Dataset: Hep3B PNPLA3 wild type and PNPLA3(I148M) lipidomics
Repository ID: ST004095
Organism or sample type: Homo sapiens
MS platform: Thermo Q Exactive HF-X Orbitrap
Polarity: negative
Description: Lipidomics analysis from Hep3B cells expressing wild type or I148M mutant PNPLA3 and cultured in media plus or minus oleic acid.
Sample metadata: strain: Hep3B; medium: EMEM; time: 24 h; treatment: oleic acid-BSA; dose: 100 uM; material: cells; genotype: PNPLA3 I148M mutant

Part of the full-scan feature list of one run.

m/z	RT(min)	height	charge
1596.1219	12.85	3.4e5	1
1528.1320	12.87	5.0e6	1
901.5808	12.87	4.7e5	-
854.5921	12.90	8.1e6	1
810.5275	12.90	5.0e6	1
748.4698	12.90	1.2e6	-
856.5285	12.90	5.3e5	1
826.5018	12.90	3.4e5	-
742.5400	12.91	3.6e8	1
1486.0850	12.91	9.8e6	1
736.6806	12.91	1.1e6	-
872.4984	12.91	9.4e5	1
742.8979	12.91	8.9e5	1
762.5300	12.91	8.7e5	-
214.4944	12.91	7.4e5	-
743.1645	12.91	5.4e5	-
281.2491	12.91	4.9e5	-
737.6710	12.91	4.9e5	-
749.4854	12.91	4.7e5	-
1508.0677	12.92	5.6e5	1
763.5326	12.95	3.8e5	-
792.5548	12.97	1.5e7	1
1510.0844	12.97	2.9e6	1
814.5611	12.98	5.0e6	1
1027.8662	12.98	4.3e6	1
1532.0808	12.98	4.7e5	1
1044.8568	12.98	3.8e5	1
889.5824	12.98	3.8e5	1
1095.8523	13.00	7.4e5	1
749.5342	13.00	3.7e5	1
1552.1314	13.01	1.6e6	1
581.5265	13.01	7.0e5	1
1560.1025	13.01	5.5e5	1
766.5399	13.02	2.3e8	1
1007.8978	13.02	1.2e6	1
766.1280	13.02	5.1e5	-
880.5264	13.02	4.1e5	1
1576.1332	13.02	3.7e5	1
214.4903	13.02	3.7e5	-
788.5452	13.04	3.5e7	1
1534.0848	13.04	5.1e6	1
834.5273	13.04	4.9e6	1
596.5262	13.04	8.8e5	1
1526.1158	13.04	8.0e5	1
1556.0858	13.05	1.6e6	1
725.6423	13.05	8.3e5	1
818.5661	13.05	7.4e5	1
913.5818	13.05	7.1e5	1
772.7598	13.05	6.6e5	-
760.3947	13.05	5.7e5	-
896.4971	13.07	7.3e5	1
730.6196	13.07	5.6e5	-
801.5652	13.08	5.2e5	-
584.5259	13.10	5.5e5	1
775.5503	13.13	3.8e6	1
860.5431	13.13	3.8e5	1
856.6066	13.17	3.3e6	1
235.9258	13.18	2.2e6	-
231.9314	13.18	1.9e6	-
770.5671	13.18	7.6e5	-
249.9779	13.18	7.3e5	-
730.5402	13.27	1.3e6	1
750.5454	13.27	3.6e5	1
802.5612	13.30	1.1e6	1
889.5819	13.36	3.0e6	1
797.6036	13.38	8.6e5	-
814.6020	13.38	7.7e5	-
793.6287	13.38	6.1e5	1
754.5396	13.41	1.0e6	1
774.5452	13.42	2.9e6	1
789.6117	13.44	3.9e5	1
1150.7475	13.45	6.8e5	1
780.5559	13.48	6.4e5	-
792.5785	13.54	1.4e6	1
1124.7314	13.54	9.1e5	1
762.5663	13.59	4.1e5	1
756.5555	13.62	3.6e6	1
794.5706	13.62	2.3e6	1
792.5570	13.65	2.5e6	1
730.5400	13.66	1.1e7	1
700.5292	13.66	1.6e6	1
798.5275	13.66	5.7e5	1
788.5829	13.66	4.6e5	1
768.5556	13.68	2.2e7	1
818.5931	13.68	7.4e6	1
844.6079	13.68	2.0e6	1
836.5426	13.68	1.2e6	1
1176.7631	13.68	7.2e5	1
882.6236	13.69	8.0e5	1
231.9314	13.71	1.2e6	-
726.5452	13.74	9.9e5	1
886.5807	13.74	4.5e5	-
792.5787	13.78	4.4e5	1
820.5934	13.80	1.9e6	1
750.5451	13.83	4.9e6	1
908.6395	13.84	4.5e5	1
780.5558	13.87	2.4e6	1
1150.7474	13.89	7.1e5	1
678.5295	13.90	2.3e6	1
610.5419	13.92	2.7e6	1
248.9603	13.98	4.6e6	-
790.5972	14.02	9.3e5	1
821.5913	14.07	4.6e5	1
226.9782	14.07	4.5e5	1
794.5714	14.12	8.6e6	1
862.5589	14.12	6.1e5	1
844.5858	14.15	7.2e5	1
836.5427	14.16	6.6e5	1
891.5972	14.16	3.8e5	1
768.5557	14.18	1.0e7	1
1164.7628	14.21	4.0e5	1
704.5448	14.24	4.0e5	1
829.6447	14.25	2.4e6	1
636.5576	14.25	5.9e5	1
846.6017	14.27	3.5e5	1
803.6290	14.30	4.0e6	1
818.5736	14.31	3.6e5	1
820.5867	14.33	3.8e6	1
806.5922	14.37	5.4e6	1
718.5397	14.37	1.3e6	1
770.5709	14.40	5.0e7	1
858.6232	14.40	2.5e7	1
855.6600	14.40	5.3e6	1
838.5583	14.40	2.0e6	1
926.6104	14.40	1.1e6	1
798.6051	14.40	5.6e5	1
1584.1930	14.40	3.8e5	1
1542.1465	14.40	3.6e5	1
1558.1783	14.43	8.1e5	1
1516.1310	14.45	7.2e5	1
832.6079	14.46	3.0e7	1
1532.1626	14.46	9.5e5	1
744.1844	14.46	4.4e5	2
744.5554	14.47	1.1e8	1
812.5426	14.47	4.7e6	1
1490.1152	14.47	1.6e6	1
874.5129	14.47	6.7e5	1
858.5455	14.47	3.8e5	1
880.5301	14.49	5.2e5	1
1560.1850	14.49	3.8e5	-
834.6142	14.50	4.3e6	1
842.5917	14.50	2.8e6	1
609.5577	14.50	1.2e6	1
725.6417	14.50	6.7e5	-
738.6705	14.50	4.3e5	-
750.5099	14.50	3.8e5	-
1381.8564	14.52	1.5e6	1
782.5712	14.52	8.5e5	1
820.5864	14.53	3.0e6	1
900.5952	14.55	1.5e6	1
1194.7729	14.56	1.1e6	1
816.5767	14.67	9.6e5	1
794.5712	14.71	3.7e6	1
829.6448	14.71	2.5e6	1
677.5453	14.71	7.4e5	1
1355.8413	14.74	1.3e6	1
1178.7785	14.94	7.6e6	1
813.5980	14.94	1.5e6	1
797.6029	14.94	9.0e5	-
1246.7651	14.94	8.4e5	1
1132.7712	14.94	3.5e5	1
793.6294	14.95	6.5e5	1
843.6603	15.08	1.6e6	1
802.5767	15.08	8.8e5	1
1152.7628	15.17	4.7e6	1
1220.7495	15.17	6.5e5	1
784.5869	15.17	4.3e5	1
639.5208	15.18	1.1e6	1
665.5367	15.21	5.8e6	1
384.9353	15.21	7.0e5	1
725.6419	15.21	6.2e5	1
316.9478	15.21	4.7e5	1
467.4468	15.21	4.6e5	1
310.9310	15.21	4.0e5	-
378.9184	15.21	3.7e5	-
248.9602	15.23	1.7e7	1
745.6106	15.23	2.3e6	1
729.6157	15.23	1.3e6	1
293.1759	15.23	5.7e5	1
709.5440	15.23	5.2e5	1
453.4314	15.23	3.6e5	1
481.4626	15.24	5.3e5	1
495.4785	15.24	3.5e5	1
796.5866	15.26	7.6e5	-
689.5366	15.26	5.1e5	1
758.5710	15.27	1.1e6	1
822.6027	15.32	1.3e6	1
728.5607	15.32	9.5e5	1
817.6455	15.37	6.1e5	1
846.6237	15.44	3.5e5	1
778.5762	15.47	2.2e6	1
1178.7782	15.47	8.9e5	1
732.5767	15.49	1.3e6	1
664.5890	15.49	9.9e5	1
1369.8571	15.49	4.5e5	1
638.5733	15.57	1.0e6	1
706.5609	15.58	1.1e6	1
226.9782	15.60	5.9e5	-
843.6606	15.63	9.0e5	-
1192.7939	15.63	3.7e5	1
707.5949	15.66	6.1e5	1
680.5759	15.66	5.2e5	1
758.5921	15.67	7.7e6	1
844.6643	15.67	4.9e5	-
644.5985	15.67	4.7e5	1
769.6235	15.67	3.7e5	1
690.6045	15.69	9.0e6	1
922.6608	15.69	5.5e5	1
854.6732	15.71	2.9e6	1
713.6206	15.72	1.1e6	1
638.5732	15.72	9.1e5	1
706.5608	15.72	7.8e5	1
925.6632	15.73	3.1e6	1
797.6032	15.73	1.2e6	-
781.6081	15.73	8.8e5	1
993.6506	15.73	8.0e5	1
987.6334	15.73	3.8e5	1
857.6759	15.75	3.8e7	1
813.5980	15.75	2.3e6	1
793.6293	15.75	9.7e5	1
745.6106	15.76	1.9e6	1
797.6557	15.76	1.3e6	1
725.6416	15.76	7.9e5	1
772.5867	15.82	5.2e6	1
866.5893	15.82	7.9e5	1
798.6026	15.84	1.2e7	1
293.1759	15.84	3.9e5	1
840.5742	15.84	3.6e5	1
1166.7783	15.85	1.6e6	1
759.5948	15.85	3.8e5	-
664.5889	15.87	3.0e6	1
732.5765	15.87	2.4e6	1
1409.8883	15.87	5.3e5	1
828.6578	15.90	1.3e6	1
870.6227	15.93	6.0e5	1
1222.8039	15.93	3.5e5	1
860.6389	15.96	1.2e6	-
848.6167	15.96	9.2e5	1
886.6547	15.99	1.4e6	1
883.6915	15.99	6.0e5	1
831.6605	16.00	1.0e7	1
861.6424	16.00	5.8e5	1
899.6474	16.02	9.4e5	1
771.6369	16.02	4.3e5	1
1383.8725	16.12	2.3e6	1
705.5766	16.12	5.9e5	1
1451.8604	16.12	4.1e5	1
746.5891	16.14	1.7e6	1
678.6044	16.14	1.6e6	1
844.6076	16.14	7.8e5	1
637.5892	16.14	4.9e5	1
822.6025	16.17	1.7e6	1
1196.7886	16.18	8.6e5	1
1206.8098	16.21	1.8e6	1
760.6090	16.24	3.6e5	1
860.6930	16.33	6.6e5	1
720.5764	16.33	3.6e5	1
1180.7942	16.46	6.9e6	1
1248.7806	16.46	1.1e6	1
1134.7868	16.46	3.5e5	1
871.6916	16.51	5.5e5	1
678.6044	16.53	8.2e5	1
842.6731	16.53	4.3e5	1
756.5917	16.64	6.1e5	1
746.6138	16.68	6.7e5	-
692.6202	16.70	2.4e7	1
760.6077	16.70	1.6e7	1
676.6252	16.70	2.3e6	1
682.5915	16.70	1.8e6	1
709.6106	16.70	1.5e6	1
744.6131	16.70	1.3e6	-
646.6140	16.70	1.2e6	1
806.6019	16.71	9.1e5	1
845.6758	16.74	2.9e6	1
1011.8713	16.76	5.7e5	1
1079.8582	16.77	4.5e5	1
847.6824	16.79	4.5e5	-
882.7042	16.84	4.7e5	1
718.5972	16.85	9.1e5	1
650.6096	16.87	1.1e6	1
683.5946	16.87	4.7e5	1
718.6361	16.87	3.4e5	1
666.6046	16.88	4.9e6	1
734.5923	16.88	4.2e6	1
656.5758	16.88	5.8e5	1
1194.8096	16.93	3.8e5	1
826.6338	16.96	4.5e6	1
894.6204	16.96	4.2e5	1
856.6887	17.07	2.0e6	1
924.6762	17.07	4.1e5	1
885.7070	17.08	2.0e6	1
1411.9041	17.10	5.1e5	1
682.5913	17.10	5.0e5	1
692.6201	17.12	4.3e6	1
760.6077	17.12	3.9e6	1
709.6107	17.12	4.4e5	1
800.6179	17.15	3.3e6	1
774.6231	17.22	4.6e5	1
706.6358	17.22	4.5e5	1
850.6331	17.29	6.7e5	1
914.6861	17.29	3.8e5	1
859.6913	17.35	1.1e7	1
927.6787	17.35	1.1e6	1
1011.8711	17.35	1.1e6	1
1079.8582	17.35	8.5e5	1
799.6676	17.35	3.9e5	1
1208.8248	17.37	1.4e6	1
995.6660	17.37	3.5e5	1
664.6250	17.40	3.8e5	1
680.6199	17.42	2.3e6	1
748.6074	17.42	1.8e6	1
1310.1207	17.49	3.7e5	1
678.6408	17.58	9.6e5	1
720.6514	17.67	1.8e6	1
788.6390	17.67	1.5e6	1
652.6252	17.72	4.8e5	1
1037.7792	17.84	1.4e6	1
694.6356	17.89	1.1e7	1
762.6234	17.89	6.9e6	1
678.6407	17.89	1.3e6	1
684.6068	17.89	1.3e6	1
711.6259	17.89	8.5e5	1
648.6298	17.89	5.6e5	1
808.6130	17.89	4.7e5	1
747.6309	17.89	3.5e5	1
828.6494	18.07	2.5e6	1
1395.9325	18.32	6.6e5	1
1421.9486	18.43	1.1e6	1
887.7227	18.43	4.0e5	1
1447.9640	18.53	6.9e5	1
680.6566	18.59	6.9e5	1
722.6672	18.66	5.9e5	1
1397.9481	18.74	1.0e6	1
1423.9642	18.81	2.1e6	1
1445.9458	18.81	4.2e5	1
746.6135	18.84	6.2e5	-
1449.9795	18.91	1.7e6	1
1399.9634	19.14	6.4e5	1
1447.9617	19.17	3.6e5	1
1425.9796	19.18	2.0e6	1
228.9054	19.21	5.1e5	-
1451.9951	19.27	2.2e6	1
1473.9770	19.27	4.1e5	1
520.9098	19.45	1.3e6	1
1427.9949	19.57	1.4e6	1
1454.0103	19.63	1.9e6	1
1475.9919	19.63	3.5e5	1
527.4667	19.67	4.0e5	1
310.9309	19.76	4.0e5	-
384.9352	19.82	3.3e6	-
520.9098	19.82	2.1e6	1
368.9614	19.82	5.7e5	-
378.9183	19.82	3.6e5	-
248.9722	19.83	5.0e5	-
452.9226	19.85	3.5e5	1
1456.0263	19.95	1.9e6	1
975.7660	19.95	5.5e5	1
1430.0097	19.95	4.5e5	1
226.9781	19.97	1.9e6	-
271.0159	19.97	1.1e6	1
250.9643	20.01	3.6e5	-
520.9099	20.09	1.7e6	1
248.9601	20.12	3.7e7	1
264.9343	20.13	8.1e5	-
951.7657	20.13	4.8e5	1
901.7504	20.25	2.4e6	1
875.7349	20.25	5.1e5	1
927.7662	20.30	8.3e5	1
242.9433	20.31	6.6e5	-
248.9601	20.38	3.8e7	1
384.9352	20.38	3.0e6	1
520.9098	20.38	1.7e6	1
368.9614	20.38	3.9e5	-
1005.8134	20.58	3.9e5	1
953.7815	20.67	5.8e5	1
929.7820	20.71	6.8e6	1
903.7663	20.74	2.2e6	1
264.9343	20.81	6.8e5	-
248.9602	20.84	3.6e7	1
248.9721	20.91	5.3e5	-
452.9227	20.97	4.6e5	1
384.9353	21.02	3.6e6	1
368.9615	21.02	6.0e5	-
504.9364	21.03	3.4e5	1
520.9099	21.06	2.7e6	1
957.8129	21.14	1.7e6	1
931.7976	21.20	9.1e5	1
520.9100	21.39	2.3e6	-
985.8443	21.54	3.5e5	1
232.9863	21.60	4.6e5	1
384.9353	21.61	3.8e6	1
520.9099	21.63	3.1e6	-
368.9615	21.64	6.0e5	-
329.0325	21.64	4.4e5	1
527.4670	21.66	3.7e5	-
504.9365	21.66	3.4e5	-
316.9478	21.73	1.1e6	-
228.9055	21.93	4.6e5	-
264.9344	21.93	4.4e5	1
248.9602	21.94	2.6e7	1
